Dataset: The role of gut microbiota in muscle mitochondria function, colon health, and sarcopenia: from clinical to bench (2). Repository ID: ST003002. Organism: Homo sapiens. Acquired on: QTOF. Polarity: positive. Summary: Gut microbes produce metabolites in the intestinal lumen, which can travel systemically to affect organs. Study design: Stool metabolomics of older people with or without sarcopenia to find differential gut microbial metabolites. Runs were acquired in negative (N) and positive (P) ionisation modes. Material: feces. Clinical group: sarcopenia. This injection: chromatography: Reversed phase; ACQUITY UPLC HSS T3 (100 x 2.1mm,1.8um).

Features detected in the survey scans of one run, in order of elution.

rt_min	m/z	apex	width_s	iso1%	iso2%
4.29	674.886	3.4e2	2	-	-
4.29	672.408	3.3e2	2	-	-
4.29	282.102	3.1e2	2	-	-
4.30	374.253	6.8e2	3	-	-
4.30	360.144	5.4e2	2	-	-
4.31	348.264	1.0e3	3	-	-
4.31	491.792	5.6e2	2	-	-
4.31	489.315	5.4e2	2	-	-
4.31	319.156	3.4e2	25	-	-
4.32	362.159	4.1e2	3	-	-
4.32	205.085	3.5e2	2	-	-
4.33	327.124	4.7e2	2	-	-
4.33	205.049	1.2e3	3	-	-
4.34	55.054	6.3e2	8	-	-
4.35	262.104	4.0e2	7	-	-
4.35	696.900	3.5e2	2	-	-
4.35	405.245	3.2e2	2	-	-
4.36	101.096	7.0e2	8	-	-
4.36	343.104	4.6e2	8	-	-
4.36	283.084	4.3e2	5	-	-
4.36	376.137	3.9e2	3	-	-
4.37	369.130	9.8e2	4	-	-
4.37	201.087	6.6e2	7	-	-
4.37	432.191	4.2e2	4	-	-
4.37	145.017	3.5e2	5	-	-
4.38	264.075	7.1e2	7	-	-
4.38	466.232	5.7e2	4	-	-
4.38	57.071	5.6e2	8	-	-
4.38	513.805	3.2e2	2	-	-
4.38	182.081	7.0e2	3	-	-
4.38	164.071	4.7e2	2	-	-
4.38	245.123	4.6e2	7	-	-
4.38	399.083	3.4e2	3	-	-
4.38	718.910	2.9e2	2	-	-
4.39	378.154	8.7e2	3	-	-
4.39	83.086	7.7e2	8	-	-
4.39	385.124	6.5e2	3	-	-
4.39	380.170	3.4e2	2	-	-
4.40	367.208	3.1e2	5	-	-
4.42	430.331	7.5e2	3	-	-
